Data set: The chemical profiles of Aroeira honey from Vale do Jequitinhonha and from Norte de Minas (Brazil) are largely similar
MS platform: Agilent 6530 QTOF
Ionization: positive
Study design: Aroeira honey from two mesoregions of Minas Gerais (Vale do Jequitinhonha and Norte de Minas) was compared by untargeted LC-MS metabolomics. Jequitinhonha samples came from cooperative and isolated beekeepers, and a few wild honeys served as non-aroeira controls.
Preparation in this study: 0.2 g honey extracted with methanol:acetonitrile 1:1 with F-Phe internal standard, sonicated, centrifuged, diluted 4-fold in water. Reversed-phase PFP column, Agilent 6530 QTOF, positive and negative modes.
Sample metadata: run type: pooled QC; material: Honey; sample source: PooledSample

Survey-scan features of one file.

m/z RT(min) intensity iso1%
923.014 11.08 4.5e3 -
121.028 11.08 2.9e3 -
348.122 11.08 1.7e3 -
401.118 11.08 1.6e3 -
162.055 11.08 1.2e3 -
366.121 11.08 1.2e3 -
409.086 11.08 1.1e3 -
365.110 11.09 3.2e3 -
329.169 11.09 2.9e3 -
387.095 11.09 2.5e3 -
351.133 11.09 2.1e3 -
150.112 11.09 1.9e3 -
391.130 11.09 1.4e3 -
150.127 11.10 1.8e3 -
401.112 11.10 1.7e3 -
203.079 11.10 1.7e3 -
407.126 11.10 1.3e3 -
221.089 11.10 1.3e3 -
403.127 11.10 1.2e3 -
349.178 11.10 1.1e3 -
347.196 11.10 1.1e3 -
327.142 11.11 1.8e3 -
217.049 11.11 1.7e3 -
363.112 11.11 1.6e3 -
261.041 11.11 1.4e3 -
112.955 11.11 1.3e3 -
141.957 11.11 1.3e3 -
285.130 11.12 2.3e3 -
135.081 11.12 1.5e3 -
414.272 11.12 1.3e3 -
203.104 11.12 1.2e3 -
144.102 11.12 1.2e3 -
127.039 11.12 1.2e3 -
201.079 11.12 1.6e3 -
120.045 11.12 1.5e3 -
407.131 11.12 1.4e3 -
163.112 11.12 1.3e3 -
305.157 11.12 1.3e3 -
924.017 11.12 1.3e3 -
344.148 11.13 2.5e3 -
201.122 11.13 1.8e3 -
281.066 11.13 1.6e3 -
369.061 11.13 1.3e3 -
361.147 11.13 1.2e3 -
409.166 11.13 1.2e3 -
373.182 11.13 1.1e3 -
137.096 11.14 2.5e3 -
148.039 11.14 1.5e3 -
179.068 11.14 1.1e3 -
105.070 11.15 2.7e3 -
267.114 11.15 2.4e3 -
415.127 11.15 1.5e3 -
133.064 11.15 1.2e3 -
657.366 11.16 2.7e3 -
444.244 11.16 2.3e3 -
169.122 11.16 1.6e3 -
273.219 11.16 1.3e3 -
153.088 11.16 1.3e3 -
553.283 11.17 4.7e3 31
151.111 11.17 3.9e3 -
340.178 11.17 2.9e3 -
133.099 11.17 2.5e3 -
150.115 11.17 1.9e3 -
217.105 11.17 1.9e3 -
114.065 11.17 1.5e3 -
110.070 11.17 1.3e3 -
335.135 11.17 1.3e3 -
348.162 11.17 1.1e3 -
427.191 11.17 1.1e3 -
123.115 11.18 3.0e3 -
329.166 11.18 2.6e3 -
362.218 11.18 2.5e3 -
331.176 11.18 1.9e3 -
370.133 11.18 1.8e3 -
365.103 11.18 1.5e3 -
371.125 11.18 1.4e3 -
311.145 11.18 1.2e3 -
127.037 11.18 1.1e3 -
517.223 11.18 1.1e3 -
153.091 11.18 2.0e3 -
376.233 11.18 1.4e3 -
348.087 11.18 1.3e3 -
317.120 11.18 1.3e3 -
209.116 11.18 1.1e3 -
459.161 11.19 2.0e3 -
248.090 11.19 1.9e3 -
350.101 11.19 1.7e3 -
229.142 11.19 1.4e3 -
126.968 11.19 1.2e3 -
269.138 11.19 1.1e3 -
279.156 11.19 1.1e3 -
483.176 11.20 3.1e3 37
459.223 11.20 3.0e3 27
160.991 11.20 2.8e3 -
347.168 11.20 2.0e3 -
445.176 11.20 1.7e3 -
305.061 11.20 1.6e3 -
182.190 11.20 1.4e3 -
202.083 11.20 1.2e3 -
217.108 11.20 1.1e3 -
477.823 11.20 1.1e3 -
251.088 11.21 2.1e3 -
109.070 11.21 1.7e3 -
331.107 11.21 1.2e3 -
209.153 11.22 3.1e3 -
299.139 11.22 3.0e3 -
391.284 11.22 1.6e3 -
312.121 11.22 1.5e3 -
149.060 11.22 1.5e3 -
265.138 11.22 1.3e3 -
165.127 11.23 1.8e3 -
179.140 11.23 1.5e3 -
261.045 11.23 1.1e3 -
489.162 11.23 1.1e3 -
165.055 11.23 1.7e3 -
307.113 11.23 1.5e3 -
382.148 11.23 1.4e3 -
231.147 11.23 1.4e3 -
353.302 11.23 1.2e3 -
321.130 11.24 1.9e3 -
207.034 11.24 1.4e3 -
255.084 11.24 1.3e3 -
403.195 11.24 1.2e3 -
245.080 11.25 1.7e3 -
265.023 11.25 1.4e3 -
234.149 11.26 1.3e3 -
351.131 11.26 1.1e3 -
247.130 11.27 3.4e3 -
253.103 11.27 2.4e3 -
195.097 11.27 1.4e3 -
279.160 11.27 1.3e3 -
370.201 11.27 1.2e3 -
177.089 11.27 1.1e3 -
118.064 11.28 2.3e3 -
446.171 11.28 2.1e3 -
447.172 11.28 1.1e3 -
149.094 11.28 1.1e3 -
109.101 11.29 3.6e3 -
144.044 11.29 2.3e3 -
239.125 11.29 1.4e3 -
350.105 11.29 1.3e3 -
133.050 11.29 1.1e3 -
303.146 11.29 1.1e3 -
136.111 11.30 2.4e3 -
268.064 11.30 1.3e3 -
373.184 11.30 1.3e3 -
254.078 11.31 2.5e3 -
273.098 11.31 1.5e3 -
441.801 11.31 1.2e3 -
267.118 11.32 2.9e3 -
402.202 11.32 1.5e3 -
273.101 11.32 1.4e3 -
361.102 11.32 1.1e3 -
151.073 11.32 1.1e3 -
307.116 11.33 1.8e3 -
211.129 11.33 1.8e3 -
409.179 11.33 1.2e3 -
405.170 11.33 1.2e3 -
141.090 11.33 1.1e3 -
401.207 11.34 3.9e3 -
153.129 11.34 1.9e3 -
309.124 11.34 1.6e3 -
149.097 11.34 1.5e3 -
195.064 11.34 1.3e3 -
317.117 11.34 1.2e3 -
370.171 11.34 1.1e3 -
369.149 11.34 1.1e3 -
271.152 11.34 2.0e3 -
348.086 11.34 1.4e3 -
362.191 11.35 3.6e3 35
343.142 11.35 1.7e3 -
701.394 11.35 1.6e3 46
373.179 11.35 1.2e3 -
295.114 11.36 1.1e3 -
365.108 11.38 1.8e3 -
123.115 11.38 1.4e3 -
209.153 11.38 1.2e3 -
421.200 11.38 1.2e3 -
202.010 11.38 1.2e3 -
248.076 11.39 3.7e3 -
108.055 11.39 3.3e3 -
264.052 11.39 3.2e3 -
409.161 11.39 3.0e3 -
221.065 11.39 2.2e3 -
414.269 11.39 2.1e3 -
420.200 11.39 2.1e3 -
287.016 11.39 1.8e3 -
161.059 11.39 1.6e3 -
191.141 11.39 1.6e3 -
186.147 11.39 1.5e3 -
198.125 11.39 1.3e3 -
335.142 11.39 1.3e3 -
451.147 11.39 1.3e3 -
287.149 11.39 1.3e3 -
177.992 11.39 2.5e3 -
163.005 11.39 2.2e3 -
369.061 11.39 2.0e3 -
389.121 11.39 2.0e3 -
324.973 11.39 1.8e3 -
559.117 11.39 1.8e3 -
385.080 11.39 1.8e3 -
122.129 11.39 1.7e3 -
391.283 11.39 1.6e3 -
167.034 11.39 1.5e3 -
332.135 11.39 1.4e3 -
240.993 11.39 1.4e3 -
223.065 11.39 1.3e3 -
364.115 11.39 1.3e3 -
179.141 11.39 1.2e3 -
149.094 11.39 1.2e3 -
384.191 11.39 1.1e3 -
307.105 11.39 1.1e3 -
387.053 11.40 4.2e3 -
597.308 11.40 3.1e3 33
210.968 11.40 2.9e3 -
178.997 11.40 2.8e3 -
193.016 11.40 2.5e3 -
377.089 11.40 2.3e3 -
483.168 11.40 2.0e3 -
255.118 11.40 1.9e3 -
107.048 11.40 1.8e3 -
521.164 11.40 1.7e3 -
375.072 11.40 1.7e3 -
363.112 11.40 1.6e3 -
455.031 11.40 1.6e3 -
247.087 11.40 1.5e3 -
106.040 11.40 1.2e3 -
233.071 11.40 1.2e3 -
130.064 11.41 4.5e3 -
225.014 11.41 3.0e3 25
220.025 11.41 2.3e3 -
191.000 11.41 2.2e3 -
297.236 11.41 2.0e3 -
369.100 11.41 1.6e3 -
403.126 11.41 1.6e3 -
303.142 11.41 1.6e3 -
209.008 11.41 1.5e3 -
575.089 11.41 1.5e3 -
350.099 11.41 1.4e3 -
351.136 11.41 1.3e3 -
123.043 11.41 1.2e3 -
451.021 11.41 1.2e3 -
313.172 11.41 1.2e3 -
357.143 11.41 1.1e3 -
305.093 11.41 1.1e3 -
321.122 11.41 1.1e3 -
254.112 11.42 3.3e3 -
235.094 11.42 2.6e3 -
217.035 11.42 2.1e3 -
133.099 11.42 2.0e3 -
150.124 11.42 1.6e3 -
123.076 11.42 1.6e3 -
194.995 11.42 1.5e3 -
223.062 11.42 1.5e3 -
303.147 11.42 1.3e3 -
403.191 11.42 1.3e3 -
323.137 11.42 1.3e3 -
315.154 11.43 2.4e3 -
367.141 11.43 2.1e3 -
136.073 11.43 2.0e3 -
488.270 11.43 1.7e3 -
263.123 11.43 1.6e3 -
395.193 11.43 1.5e3 -
135.115 11.43 1.4e3 -
383.190 11.43 1.4e3 -
401.161 11.44 1.4e3 -
372.171 11.44 1.4e3 -
347.162 11.44 1.2e3 -
247.128 11.45 3.1e3 -
137.095 11.45 2.6e3 -
149.058 11.45 1.9e3 -
174.089 11.45 1.5e3 -
207.135 11.45 1.3e3 -
317.120 11.45 1.3e3 -
349.179 11.45 1.1e3 -
239.087 11.45 1.1e3 -
255.115 11.45 1.7e3 -
234.146 11.45 1.1e3 -
943.986 11.45 1.1e3 -
109.072 11.46 2.1e3 -
348.085 11.46 1.6e3 -
144.042 11.47 2.6e3 -
172.037 11.47 1.8e3 -
230.011 11.48 2.3e3 -
261.129 11.48 1.8e3 -
395.198 11.48 1.7e3 -
270.085 11.48 1.3e3 -
243.119 11.48 1.1e3 -
163.073 11.49 2.4e3 -
288.194 11.49 1.8e3 -
373.180 11.49 1.2e3 -
141.956 11.49 1.1e3 -
348.123 11.50 1.8e3 -
100.930 11.50 1.5e3 -
163.114 11.50 1.3e3 -
126.963 11.50 1.2e3 -
265.018 11.50 1.1e3 -
153.136 11.50 1.1e3 -
283.142 11.51 4.5e3 -
397.141 11.51 1.3e3 -
134.095 11.51 1.1e3 -
309.124 11.52 2.2e3 -
352.101 11.52 1.3e3 -
224.142 11.52 1.2e3 -
267.118 11.53 3.8e3 -
331.105 11.53 3.7e3 -
384.201 11.53 3.5e3 34
235.090 11.53 2.3e3 -
410.171 11.53 1.3e3 -
263.154 11.53 1.3e3 -
296.128 11.54 3.1e3 -
365.104 11.54 2.1e3 -
309.119 11.54 1.9e3 -
282.111 11.54 1.8e3 -
121.099 11.54 1.6e3 -
136.109 11.54 1.6e3 -
352.097 11.54 1.3e3 -
745.419 11.54 1.2e3 -
280.130 11.54 1.1e3 -
128.141 11.54 1.1e3 -
171.147 11.55 2.9e3 -
377.149 11.55 1.9e3 -
225.146 11.55 1.8e3 -
303.145 11.55 1.7e3 -
392.183 11.55 1.4e3 -
277.099 11.55 1.1e3 -
353.301 11.55 1.1e3 -
441.171 11.55 1.1e3 -
339.229 11.55 1.1e3 -
387.190 11.56 3.9e3 25
325.035 11.56 3.7e3 -
240.136 11.56 2.4e3 -
149.111 11.56 1.6e3 -
253.104 11.56 1.4e3 -
371.100 11.56 1.2e3 -
419.187 11.56 1.1e3 -
255.056 11.56 4.7e3 -
431.136 11.56 4.5e3 26
603.269 11.56 4.1e3 23
249.040 11.56 3.3e3 -
407.120 11.56 2.3e3 -
513.139 11.56 2.1e3 -
213.077 11.56 1.6e3 -
389.113 11.56 1.6e3 -
505.210 11.56 1.6e3 -
475.098 11.56 1.4e3 -
149.094 11.56 1.3e3 -
279.117 11.56 1.3e3 -
465.144 11.56 1.2e3 -
143.105 11.56 1.2e3 -
411.170 11.56 1.2e3 -
436.186 11.56 1.1e3 -
421.171 11.57 4.1e3 -
625.248 11.57 3.4e3 38
157.120 11.57 2.6e3 -
153.089 11.57 2.5e3 -
459.127 11.57 2.5e3 -
393.188 11.57 2.3e3 -
252.107 11.57 2.3e3 -
171.099 11.57 1.8e3 -
347.016 11.57 1.7e3 -
231.050 11.57 1.4e3 -
453.112 11.57 1.4e3 -
186.147 11.57 1.3e3 -
279.085 11.57 1.3e3 -
443.156 11.57 1.3e3 -
339.135 11.57 1.2e3 -
383.155 11.57 1.1e3 -
395.202 11.58 3.3e3 28
329.170 11.58 2.9e3 36
212.088 11.58 2.8e3 -
153.020 11.58 2.0e3 -
305.154 11.58 1.8e3 -
150.109 11.58 1.7e3 -
164.928 11.58 1.2e3 -
281.132 11.58 1.1e3 -
241.120 11.59 2.8e3 -
135.078 11.59 1.9e3 -
271.112 11.59 1.5e3 -
217.102 11.59 1.5e3 -
132.099 11.59 1.4e3 -
237.104 11.59 1.3e3 -
151.073 11.59 1.2e3 -
251.123 11.59 1.2e3 -
211.131 11.59 1.2e3 -
375.135 11.59 1.1e3 -
641.333 11.60 2.2e3 36
441.295 11.60 1.2e3 -
229.140 11.61 2.5e3 -
361.114 11.61 1.7e3 -
281.097 11.61 1.6e3 -
478.169 11.61 1.6e3 -
325.110 11.61 1.3e3 -
273.171 11.61 1.2e3 -
393.296 11.61 2.5e3 -
150.120 11.61 1.9e3 -
263.122 11.61 1.9e3 -
190.085 11.61 1.1e3 -
216.977 11.61 1.1e3 -
149.056 11.62 2.5e3 -
